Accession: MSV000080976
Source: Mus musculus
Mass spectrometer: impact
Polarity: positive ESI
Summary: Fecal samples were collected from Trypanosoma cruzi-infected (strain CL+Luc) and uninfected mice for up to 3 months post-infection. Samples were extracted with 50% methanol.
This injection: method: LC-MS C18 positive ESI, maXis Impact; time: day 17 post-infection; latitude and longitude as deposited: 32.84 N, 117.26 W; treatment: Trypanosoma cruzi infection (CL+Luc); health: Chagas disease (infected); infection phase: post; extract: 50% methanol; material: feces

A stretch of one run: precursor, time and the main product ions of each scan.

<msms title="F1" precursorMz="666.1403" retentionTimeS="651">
<m_z>117.096 175.138 313.202 380.250 389.254 409.270 438.291 447.295 467.312 496.333 505.337 525.354 563.379 621.420</m_z>
<y>47 38 30 50 71 58 59 100 54 45 84 33 75 88</y>
</msms>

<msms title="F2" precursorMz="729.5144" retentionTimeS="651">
<m_z>117.096 175.137 409.273 446.288 447.296 475.308 504.329 505.335 563.379 621.420 679.462 695.456 726.158 726.492</m_z>
<y>100 86 57 55 84 53 61 65 58 71 73 53 60 66</y>
</msms>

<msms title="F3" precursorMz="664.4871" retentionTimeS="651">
<m_z>117.095 175.137 380.249 389.254 409.270 438.292 447.295 467.312 467.813 496.333 505.336 525.353 563.378 621.420</m_z>
<y>52 37 50 80 73 85 100 75 34 58 86 45 76 90</y>
</msms>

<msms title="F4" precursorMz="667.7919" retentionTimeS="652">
<m_z>117.096 380.250 389.253 409.271 438.291 438.792 447.295 467.312 496.331 505.336 525.353 563.378 621.419 667.792</m_z>
<y>4 5 7 6 7 3 9 6 5 8 4 7 8 100</y>
</msms>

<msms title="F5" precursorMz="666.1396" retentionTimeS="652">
<m_z>117.096 175.137 380.249 389.254 409.270 438.291 438.793 447.296 467.312 496.332 505.337 525.353 563.378 621.419</m_z>
<y>54 46 45 75 57 67 32 100 58 49 87 35 81 86</y>
</msms>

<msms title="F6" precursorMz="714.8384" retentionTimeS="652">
<m_z>117.096 175.137 389.254 419.264 447.296 477.306 505.336 621.418 651.430 679.461 709.470 711.483 711.818 712.153</m_z>
<y>81 60 54 60 78 53 56 56 55 66 54 99 100 72</y>
</msms>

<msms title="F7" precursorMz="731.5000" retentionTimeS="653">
<m_z>117.096 175.138 389.254 409.270 438.292 446.288 447.295 475.309 504.329 505.336 563.378 621.420 679.459 731.501</m_z>
<y>6 5 5 5 6 7 8 7 6 6 6 6 6 100</y>
</msms>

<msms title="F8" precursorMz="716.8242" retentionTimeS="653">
<m_z>117.095 395.254 409.271 424.274 438.291 447.294 453.297 467.311 482.318 505.337 621.420 679.462 709.473 716.825</m_z>
<y>6 6 6 8 7 7 9 7 7 7 6 7 6 100</y>
</msms>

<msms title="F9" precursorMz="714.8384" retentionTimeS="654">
<m_z>117.096 175.138 389.254 419.264 438.290 447.294 453.297 505.335 563.377 621.417 651.429 679.459 709.471 711.816</m_z>
<y>100 95 78 72 74 97 82 78 75 88 72 89 87 72</y>
</msms>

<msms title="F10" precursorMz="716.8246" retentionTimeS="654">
<m_z>117.096 395.255 409.269 424.274 438.290 447.293 453.297 467.311 482.317 505.335 511.337 621.418 679.459 716.825</m_z>
<y>6 6 6 6 6 7 7 6 7 6 6 6 6 100</y>
</msms>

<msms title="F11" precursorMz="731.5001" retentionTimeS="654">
<m_z>117.095 389.253 409.269 417.267 446.288 447.296 475.307 504.329 505.335 533.349 563.377 621.419 679.460 731.499</m_z>
<y>7 6 6 6 7 7 6 7 6 5 7 6 7 100</y>
</msms>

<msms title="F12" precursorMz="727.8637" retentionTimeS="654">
<m_z>117.095 175.137 389.254 417.268 438.290 446.289 447.293 475.308 504.330 505.335 563.377 621.419 725.487 726.155</m_z>
<y>89 94 77 82 78 75 100 72 75 79 73 75 87 72</y>
</msms>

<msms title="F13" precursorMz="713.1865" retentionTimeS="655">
<m_z>117.095 175.137 409.270 419.264 424.276 438.290 447.296 453.296 482.317 505.336 511.336 621.420 679.460 709.471</m_z>
<y>97 95 83 83 82 100 97 95 89 80 92 96 80 94</y>
</msms>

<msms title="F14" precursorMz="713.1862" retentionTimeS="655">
<m_z>117.095 419.264 424.276 438.292 447.296 453.296 467.312 482.317 505.336 511.338 563.378 621.421 679.463 709.473</m_z>
<y>100 71 67 68 79 79 69 80 81 83 74 74 77 82</y>
</msms>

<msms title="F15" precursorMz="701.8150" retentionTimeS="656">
<m_z>117.096 175.137 431.282 438.292 447.293 467.312 489.322 496.334 621.421 665.446 679.462 682.133 682.466 701.815</m_z>
<y>7 5 7 6 8 6 6 6 5 5 6 11 11 100</y>
</msms>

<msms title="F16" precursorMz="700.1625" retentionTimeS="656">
<m_z>117.096 175.137 389.255 409.271 447.295 505.335 621.418 679.460 682.134 682.468 696.808 697.143 697.480 697.815</m_z>
<y>30 22 20 22 26 23 24 25 24 26 63 100 72 30</y>
</msms>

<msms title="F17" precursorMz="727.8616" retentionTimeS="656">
<m_z>117.096 389.253 417.268 438.292 446.290 447.294 475.310 504.332 505.335 533.351 679.464 701.816 725.489 725.822</m_z>
<y>93 80 83 76 97 88 92 74 88 74 73 85 100 86</y>
</msms>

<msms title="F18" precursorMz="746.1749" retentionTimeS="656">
<m_z>117.096 381.242 409.272 410.260 438.290 439.284 447.295 468.305 496.332 505.333 555.365 679.461 737.504 746.178</m_z>
<y>11 7 7 9 9 8 8 11 7 8 8 8 8 100</y>
</msms>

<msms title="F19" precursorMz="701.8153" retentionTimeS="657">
<m_z>117.095 175.138 389.253 409.270 431.280 438.290 447.295 460.303 467.312 489.324 505.335 621.420 665.445 701.815</m_z>
<y>7 5 5 5 6 5 6 5 6 5 5 5 5 100</y>
</msms>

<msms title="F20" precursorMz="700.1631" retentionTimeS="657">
<m_z>117.096 175.137 389.254 433.281 438.290 447.294 467.310 505.336 563.376 621.417 679.460 696.809 697.144 697.477</m_z>
<y>67 55 52 51 50 66 48 49 48 48 52 57 100 69</y>
</msms>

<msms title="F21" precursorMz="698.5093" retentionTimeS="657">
<m_z>117.095 175.138 389.254 409.271 431.283 433.278 447.294 460.304 489.324 505.337 563.379 621.417 679.460 696.808</m_z>
<y>76 69 70 74 73 64 82 77 72 78 65 70 70 100</y>
</msms>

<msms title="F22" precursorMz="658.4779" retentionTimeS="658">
<m_z>117.096 175.138 389.253 409.273 438.291 447.294 467.311 505.337 563.377 621.417 655.448 655.698 655.944 656.195</m_z>
<y>39 36 54 41 33 54 37 52 33 33 66 100 73 43</y>
</msms>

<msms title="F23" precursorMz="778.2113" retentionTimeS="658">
<m_z>117.095 157.126 175.138 233.178 409.269 447.294 505.337 548.356 621.418 737.503 774.518 774.857 775.189 775.525</m_z>
<y>100 71 78 46 48 48 49 51 47 45 52 95 77 58</y>
</msms>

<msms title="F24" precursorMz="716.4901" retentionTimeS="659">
<m_z>117.095 409.271 419.263 424.275 438.290 447.295 453.297 482.317 505.336 563.376 621.421 679.460 709.469 716.490</m_z>
<y>5 4 4 4 4 5 4 4 4 4 4 4 4 100</y>
</msms>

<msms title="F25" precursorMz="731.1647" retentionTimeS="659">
<m_z>117.096 175.137 409.270 438.290 446.287 447.295 467.310 475.307 504.331 505.336 563.377 621.419 679.461 731.166</m_z>
<y>5 4 5 4 6 6 5 5 4 6 4 5 6 100</y>
</msms>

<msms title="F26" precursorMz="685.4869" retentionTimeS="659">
<m_z>389.252 409.269 447.295 467.311 505.336 621.420 667.457 667.793 679.461 682.133 682.466 682.801 683.136 683.469</m_z>
<y>11 11 13 10 12 14 20 16 13 64 100 56 28 13</y>
</msms>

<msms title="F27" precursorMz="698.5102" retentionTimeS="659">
<m_z>117.096 389.254 402.264 431.283 433.279 438.291 447.294 460.305 467.311 489.323 505.336 607.406 621.418 679.461</m_z>
<y>84 68 72 78 70 70 100 76 73 79 76 69 69 89</y>
</msms>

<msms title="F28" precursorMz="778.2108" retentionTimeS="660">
<m_z>99.085 117.095 157.127 175.137 233.178 389.254 432.272 461.291 505.335 621.417 679.463 737.502 774.854 775.191</m_z>
<y>54 100 53 77 54 59 53 65 58 56 63 59 71 65</y>
</msms>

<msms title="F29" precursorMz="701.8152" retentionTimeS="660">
<m_z>117.096 402.262 409.271 431.283 438.291 447.295 460.305 467.312 489.325 505.337 563.378 621.421 679.462 701.816</m_z>
<y>6 4 4 5 5 5 5 4 5 4 4 4 5 100</y>
</msms>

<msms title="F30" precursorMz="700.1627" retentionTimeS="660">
<m_z>117.096 389.254 431.282 433.280 447.296 460.304 467.311 489.324 491.321 505.337 563.379 621.421 665.446 679.461</m_z>
<y>100 86 78 83 95 87 79 88 78 92 85 85 90 90</y>
</msms>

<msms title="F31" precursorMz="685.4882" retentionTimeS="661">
<m_z>117.096 389.255 409.270 438.291 447.295 467.311 505.338 563.379 621.420 679.462 682.133 682.468 682.803 683.139</m_z>
<y>25 35 30 32 49 30 39 32 35 40 59 100 58 26</y>
</msms>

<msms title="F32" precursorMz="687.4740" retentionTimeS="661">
<m_z>380.250 389.254 409.270 438.291 447.295 467.312 496.333 505.337 563.378 621.421 667.459 667.794 679.463 687.475</m_z>
<y>10 11 12 14 14 14 9 12 11 12 11 10 14 100</y>
</msms>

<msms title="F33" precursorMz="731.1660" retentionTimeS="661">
<m_z>117.095 175.138 380.250 388.246 409.271 438.291 446.290 447.296 467.310 504.329 505.337 621.419 679.461 731.166</m_z>
<y>8 5 5 5 5 5 5 7 5 5 6 5 5 100</y>
</msms>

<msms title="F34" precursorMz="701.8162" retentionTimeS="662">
<m_z>117.095 389.254 431.284 433.281 438.292 447.296 460.304 467.313 489.324 505.337 563.379 621.422 679.461 701.816</m_z>
<y>5 4 5 4 5 6 4 4 4 4 4 4 4 100</y>
</msms>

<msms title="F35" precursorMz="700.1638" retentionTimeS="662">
<m_z>117.096 175.138 389.254 431.284 433.280 447.297 460.305 491.322 505.336 563.380 607.406 621.421 665.449 679.464</m_z>
<y>99 65 77 75 65 100 85 69 77 73 67 89 70 88</y>
</msms>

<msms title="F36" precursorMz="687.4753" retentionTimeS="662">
<m_z>117.096 380.250 389.255 409.272 438.292 447.295 467.313 496.333 505.337 525.355 563.379 621.422 679.463 687.475</m_z>
<y>7 9 11 11 15 14 13 10 11 7 11 11 12 100</y>
</msms>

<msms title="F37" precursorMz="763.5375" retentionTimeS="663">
<m_z>99.085 117.096 175.138 233.179 389.255 410.261 447.295 468.303 497.324 505.337 621.424 737.504 760.181 760.520</m_z>
<y>47 100 87 48 55 47 50 59 47 50 47 61 54 55</y>
</msms>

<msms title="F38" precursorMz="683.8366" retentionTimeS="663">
<m_z>117.096 380.250 389.254 409.271 438.291 447.296 467.312 496.333 505.337 525.355 563.378 621.421 679.463 682.135</m_z>
<y>55 53 69 73 78 100 71 69 79 53 76 80 90 52</y>
</msms>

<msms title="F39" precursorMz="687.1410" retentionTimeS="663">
<m_z>117.096 380.250 389.255 409.271 438.291 447.297 467.313 496.335 505.338 525.355 563.380 621.421 679.464 687.141</m_z>
<y>5 6 7 7 8 9 7 6 8 5 7 8 9 100</y>
</msms>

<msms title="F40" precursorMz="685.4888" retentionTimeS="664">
<m_z>117.096 175.138 380.250 389.255 409.271 438.292 447.297 467.313 496.333 505.337 563.379 621.421 679.464 682.468</m_z>
<y>57 47 52 73 63 72 100 67 54 88 79 74 96 45</y>
</msms>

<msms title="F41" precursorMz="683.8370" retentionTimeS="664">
<m_z>117.096 175.138 380.250 389.255 409.271 438.292 447.296 467.313 496.333 505.338 525.355 563.379 621.422 679.463</m_z>
<y>50 51 58 73 74 84 94 80 68 84 49 80 83 100</y>
</msms>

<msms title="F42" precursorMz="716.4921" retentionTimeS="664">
<m_z>117.096 409.270 447.297 453.297 505.336 511.339 563.377 621.420 679.462 709.472 713.988 714.234 714.485 716.492</m_z>
<y>4 4 6 4 4 4 4 4 5 4 5 5 5 100</y>
</msms>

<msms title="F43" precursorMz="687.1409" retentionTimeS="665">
<m_z>117.096 380.251 389.256 409.271 438.292 447.297 467.313 496.334 505.338 525.354 563.380 621.422 679.464 687.141</m_z>
<y>4 5 6 7 7 9 7 6 7 4 6 8 9 100</y>
</msms>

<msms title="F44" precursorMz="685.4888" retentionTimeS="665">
<m_z>117.096 175.138 380.250 389.254 409.271 438.293 447.296 467.313 496.333 505.337 525.355 563.380 621.420 679.463</m_z>
<y>58 51 49 75 71 72 100 71 56 89 46 81 93 97</y>
</msms>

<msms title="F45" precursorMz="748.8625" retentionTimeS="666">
<m_z>117.096 175.138 417.269 438.291 446.289 447.296 467.314 475.310 504.332 505.338 563.379 621.421 679.464 737.505</m_z>
<y>100 82 56 59 82 80 53 70 64 68 54 64 64 63</y>
</msms>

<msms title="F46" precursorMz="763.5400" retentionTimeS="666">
<m_z>117.096 157.127 175.137 389.254 410.260 438.292 439.284 447.296 468.304 497.324 505.335 526.343 563.379 739.487</m_z>
<y>100 55 78 53 51 57 58 79 55 65 53 63 52 63</y>
</msms>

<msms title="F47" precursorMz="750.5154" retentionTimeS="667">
<m_z>117.096 175.138 417.268 438.293 446.290 447.297 467.314 475.311 504.332 505.337 621.421 679.463 737.504 750.516</m_z>
<y>5 4 4 4 5 6 4 5 4 4 4 3 4 100</y>
</msms>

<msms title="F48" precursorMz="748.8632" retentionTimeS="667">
<m_z>117.096 157.127 175.137 389.255 438.292 446.288 447.295 475.310 504.331 505.338 563.381 621.423 679.462 737.505</m_z>
<y>100 60 99 63 62 73 84 86 84 81 69 80 81 75</y>
</msms>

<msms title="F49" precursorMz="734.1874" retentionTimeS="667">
<m_z>117.096 175.138 424.276 438.292 447.297 505.338 679.462 686.810 687.142 687.477 709.475 730.834 731.169 731.500</m_z>
<y>71 57 51 55 61 57 54 62 65 50 50 74 100 62</y>
</msms>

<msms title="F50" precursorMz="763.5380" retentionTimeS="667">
<m_z>117.096 157.129 175.138 438.291 439.283 447.293 496.334 497.325 505.338 526.348 563.381 621.423 679.463 737.507</m_z>
<y>100 53 84 48 65 67 50 67 54 53 52 50 54 53</y>
</msms>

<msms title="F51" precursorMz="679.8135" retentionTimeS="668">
<m_z>117.096 175.138 233.179 380.252 389.255 409.272 438.293 447.297 467.313 496.336 505.337 525.356 563.380 621.421</m_z>
<y>66 53 32 39 73 53 57 100 53 47 76 34 75 74</y>
</msms>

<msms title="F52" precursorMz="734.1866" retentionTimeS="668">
<m_z>117.096 175.138 424.275 438.293 447.296 453.298 482.318 505.336 511.338 621.420 679.463 686.805 687.140 731.165</m_z>
<y>100 77 74 81 80 82 68 84 75 78 76 69 71 70</y>
</msms>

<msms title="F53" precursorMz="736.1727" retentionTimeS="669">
<m_z>117.096 389.253 409.270 424.275 438.291 447.294 453.296 467.312 482.321 496.333 511.337 540.361 679.462 736.174</m_z>
<y>7 6 7 6 7 7 8 6 7 5 7 5 6 100</y>
</msms>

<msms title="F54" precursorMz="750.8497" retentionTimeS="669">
<m_z>389.255 409.271 417.267 446.288 447.294 475.309 504.332 505.336 533.352 563.379 621.420 679.464 737.506 750.849</m_z>
<y>6 6 5 6 7 6 6 6 6 6 6 6 6 100</y>
</msms>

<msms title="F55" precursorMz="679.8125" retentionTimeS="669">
<m_z>117.096 175.138 233.179 380.250 389.254 409.271 438.291 447.297 467.312 496.334 505.337 525.353 563.379 621.420</m_z>
<y>81 62 34 46 80 50 80 100 70 53 99 40 79 76</y>
</msms>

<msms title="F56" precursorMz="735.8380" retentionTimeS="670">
<m_z>117.095 389.253 419.265 424.274 438.291 447.295 453.296 467.312 482.318 505.335 621.420 679.462 709.473 735.838</m_z>
<y>6 4 4 5 5 5 5 4 5 4 4 4 4 100</y>
</msms>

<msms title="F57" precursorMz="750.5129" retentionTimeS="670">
<m_z>117.096 175.137 405.249 409.269 438.289 446.289 447.296 475.308 504.329 505.336 533.351 621.420 679.462 750.514</m_z>
<y>5 4 4 4 4 6 5 5 5 4 4 4 4 100</y>
</msms>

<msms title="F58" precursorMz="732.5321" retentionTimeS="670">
<m_z>117.096 175.137 395.256 409.269 419.264 424.276 438.292 447.296 453.295 482.317 511.339 621.419 679.461 709.470</m_z>
<y>100 77 66 72 74 85 75 90 94 87 77 71 82 73</y>
</msms>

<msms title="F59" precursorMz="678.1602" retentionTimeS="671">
<m_z>117.096 175.137 389.253 409.269 438.291 447.293 467.312 496.332 505.336 563.378 621.419 674.700 674.952 675.203</m_z>
<y>54 45 52 52 59 60 48 41 44 48 39 100 89 64</y>
</msms>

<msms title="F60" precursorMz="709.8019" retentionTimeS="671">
<m_z>117.095 686.805 687.139 687.475 687.807 688.142 706.151 706.486 706.821 707.155 707.482 707.722 707.973 708.220</m_z>
<y>5 88 100 68 33 13 45 61 39 20 13 10 11 7</y>
</msms>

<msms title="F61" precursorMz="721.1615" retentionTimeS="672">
<m_z>431.283 433.280 438.291 447.295 460.304 467.311 489.325 505.338 518.346 563.377 679.460 701.483 701.814 721.163</m_z>
<y>5 5 5 6 5 5 5 5 5 5 5 7 7 100</y>
</msms>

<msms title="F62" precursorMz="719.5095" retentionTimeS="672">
<m_z>117.096 175.137 389.255 409.270 431.283 433.279 447.296 460.304 505.338 621.419 679.461 716.156 716.491 716.825</m_z>
<y>59 48 47 42 47 44 57 52 50 48 51 91 100 72</y>
</msms>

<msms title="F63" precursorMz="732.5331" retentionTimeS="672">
<m_z>117.095 175.137 409.271 419.263 424.275 438.290 447.295 453.297 467.312 482.317 505.336 511.337 621.420 679.463</m_z>
<y>96 91 81 75 88 83 91 83 79 100 78 85 71 80</y>
</msms>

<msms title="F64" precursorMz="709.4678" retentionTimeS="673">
<m_z>175.137 686.805 687.141 687.473 687.809 688.144 705.813 706.151 706.487 706.821 707.155 707.485 707.718 707.826</m_z>
<y>4 57 66 45 24 8 15 83 100 65 33 15 8 5</y>
</msms>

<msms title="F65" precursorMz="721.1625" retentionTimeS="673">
<m_z>117.096 402.263 409.273 431.284 433.278 438.291 447.296 460.305 467.311 489.324 496.332 518.343 621.422 721.163</m_z>
<y>7 5 5 6 5 5 5 6 6 5 5 5 5 100</y>
</msms>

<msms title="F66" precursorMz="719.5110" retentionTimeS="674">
<m_z>117.095 175.138 409.270 431.285 433.281 438.291 447.296 467.315 489.325 505.339 563.380 621.417 679.462 716.488</m_z>
<y>100 78 74 68 65 75 89 65 73 75 68 75 70 93</y>
</msms>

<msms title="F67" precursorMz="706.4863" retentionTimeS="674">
<m_z>409.268 438.292 447.294 467.312 505.340 621.420 679.464 686.806 687.139 687.473 687.811 703.228 703.479 706.487</m_z>
<y>9 10 12 10 10 8 10 41 38 23 11 8 10 100</y>
</msms>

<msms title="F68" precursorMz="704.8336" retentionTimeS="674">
<m_z>409.271 447.294 467.312 505.336 679.464 686.805 687.140 687.471 701.481 701.816 702.149 702.485 702.821 703.228</m_z>
<y>9 8 8 8 9 21 23 9 59 100 57 34 11 9</y>
</msms>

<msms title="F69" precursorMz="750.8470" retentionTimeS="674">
<m_z>389.254 409.273 417.267 446.287 447.296 467.314 475.312 504.330 505.338 533.348 563.380 679.461 695.452 750.849</m_z>
<y>6 5 6 9 8 6 8 7 7 5 7 7 5 100</y>
</msms>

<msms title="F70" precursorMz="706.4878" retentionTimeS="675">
<m_z>389.255 409.271 438.292 447.294 467.311 496.333 505.336 563.380 621.420 679.463 686.807 687.141 687.474 706.488</m_z>
<y>8 9 10 10 11 9 9 8 9 8 22 22 12 100</y>
</msms>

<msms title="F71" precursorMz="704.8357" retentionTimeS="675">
<m_z>117.096 409.271 438.292 447.296 467.313 505.336 621.422 679.463 686.807 687.143 701.482 701.816 702.151 702.484</m_z>
<y>15 16 15 18 16 17 15 17 22 27 69 100 60 30</y>
</msms>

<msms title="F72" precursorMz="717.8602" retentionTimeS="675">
<m_z>117.096 175.138 402.262 409.270 431.285 433.282 438.292 447.298 467.313 489.325 505.338 518.346 621.421 679.462</m_z>
<y>100 85 84 84 88 77 88 94 96 87 95 74 74 79</y>
</msms>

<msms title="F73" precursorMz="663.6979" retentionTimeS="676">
<m_z>115.080 117.096 409.272 446.286 447.292 467.314 475.311 496.336 497.323 548.357 563.370 621.414 662.188 663.693</m_z>
<y>9 9 7 7 8 7 13 8 9 7 7 9 9 100</y>
</msms>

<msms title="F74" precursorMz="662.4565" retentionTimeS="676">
<m_z>117.096 133.088 175.138 380.249 438.291 439.285 447.295 563.374 621.415 659.448 659.943 660.200 660.438 662.448</m_z>
<y>100 44 42 62 43 49 55 54 49 71 43 63 45 67</y>
</msms>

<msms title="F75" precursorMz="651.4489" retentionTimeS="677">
<m_z>117.095 133.089 175.139 447.299 468.807 475.308 519.335 648.108 648.445 648.931 649.180 649.436 649.686 651.445</m_z>
<y>35 48 42 39 33 47 38 33 42 81 86 100 45 66</y>
</msms>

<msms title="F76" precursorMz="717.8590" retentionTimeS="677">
<m_z>117.095 175.138 409.272 431.284 438.292 447.295 460.305 467.310 489.327 496.329 505.336 518.346 621.418 679.463</m_z>
<y>75 74 66 100 82 87 73 74 79 72 67 65 71 81</y>
</msms>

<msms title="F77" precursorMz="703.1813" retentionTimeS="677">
<m_z>117.096 380.250 389.252 409.272 438.292 447.295 467.312 496.333 505.336 525.354 563.378 621.416 679.462 701.480</m_z>
<y>31 26 37 37 44 46 37 25 35 26 26 30 37 100</y>
</msms>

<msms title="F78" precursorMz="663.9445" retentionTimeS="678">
<m_z>117.096 133.090 175.137 409.267 424.277 438.292 446.291 447.288 467.310 496.331 525.351 554.376 621.416 663.946</m_z>
<y>19 9 13 8 9 13 9 12 11 10 12 13 11 100</y>
</msms>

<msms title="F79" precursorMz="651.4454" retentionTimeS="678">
<m_z>117.095 175.137 389.255 453.295 467.311 468.307 504.321 648.434 648.935 649.179 649.433 649.680 649.924 651.440</m_z>
<y>47 42 25 25 27 30 26 25 56 56 100 45 26 38</y>
</msms>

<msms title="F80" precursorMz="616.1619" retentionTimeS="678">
<m_z>117.095 175.137 363.206 380.249 409.269 438.290 447.293 467.310 496.332 505.333 525.350 541.351 563.378 616.164</m_z>
<y>8 6 7 6 7 7 8 11 14 7 7 6 6 100</y>
</msms>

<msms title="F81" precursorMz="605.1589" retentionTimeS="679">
<m_z>380.248 389.250 409.268 438.293 438.792 447.296 461.294 467.311 467.809 496.329 519.332 583.393 603.407 605.156</m_z>
<y>7 5 8 10 5 5 6 9 4 9 6 5 7 100</y>
</msms>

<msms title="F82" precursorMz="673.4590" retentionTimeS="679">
<m_z>87.049 108.090 117.095 233.179 389.248 447.294 505.334 563.376 669.957 670.208 670.455 670.702 670.956 671.194</m_z>
<y>40 43 74 32 33 54 56 38 66 71 100 76 34 36</y>
</msms>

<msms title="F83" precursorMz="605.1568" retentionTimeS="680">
<m_z>313.199 380.248 389.253 409.273 438.288 438.786 447.295 467.310 467.813 496.332 525.353 563.379 603.404 605.154</m_z>
<y>5 7 5 7 8 5 7 9 5 6 7 5 6 100</y>
</msms>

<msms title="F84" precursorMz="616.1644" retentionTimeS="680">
<m_z>117.094 389.253 409.270 409.772 438.284 438.792 447.292 467.314 496.331 525.353 541.349 595.369 599.394 616.163</m_z>
<y>5 8 11 5 8 5 7 9 9 7 5 5 5 100</y>
</msms>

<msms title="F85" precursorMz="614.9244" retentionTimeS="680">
<m_z>175.136 380.250 389.250 409.268 438.291 447.295 467.312 483.309 496.330 505.333 525.352 563.375 611.390 612.407</m_z>
<y>67 69 62 62 73 73 97 56 100 59 77 71 70 69</y>
</msms>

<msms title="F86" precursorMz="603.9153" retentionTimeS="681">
<m_z>117.096 380.247 389.253 409.270 409.769 438.290 438.793 447.292 461.292 467.311 467.812 496.338 519.334 554.374</m_z>
<y>56 74 64 78 58 97 55 91 69 100 67 96 76 89</y>
</msms>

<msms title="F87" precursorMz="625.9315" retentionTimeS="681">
<m_z>117.096 389.248 438.290 447.297 467.309 467.812 496.332 505.330 563.369 622.426 622.677 622.928 623.175 623.421</m_z>
<y>25 22 28 17 15 15 15 19 18 62 74 100 35 28</y>
</msms>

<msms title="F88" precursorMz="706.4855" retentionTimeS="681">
<m_z>117.096 380.249 389.254 409.271 438.291 447.295 467.311 496.333 505.336 525.353 563.379 621.419 679.460 706.487</m_z>
<y>5 6 7 8 9 10 8 7 8 6 6 7 8 100</y>
</msms>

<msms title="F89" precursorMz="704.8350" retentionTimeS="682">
<m_z>117.095 175.137 380.249 389.255 409.270 438.291 447.294 467.312 496.335 505.336 563.377 621.420 679.461 701.815</m_z>
<y>58 54 57 66 68 84 100 85 65 82 74 75 84 90</y>
</msms>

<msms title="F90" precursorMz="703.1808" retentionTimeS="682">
<m_z>117.096 380.249 389.253 409.270 438.291 447.296 467.311 496.332 505.337 525.353 563.378 621.419 679.461 701.480</m_z>
<y>58 55 70 83 100 90 85 85 79 64 63 77 87 59</y>
</msms>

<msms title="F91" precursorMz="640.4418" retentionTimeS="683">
<m_z>117.096 424.276 431.279 453.292 461.290 468.301 475.312 504.328 526.349 533.352 637.925 638.174 638.430 638.683</m_z>
<y>35 27 26 30 27 26 27 28 26 25 54 100 92 41</y>
</msms>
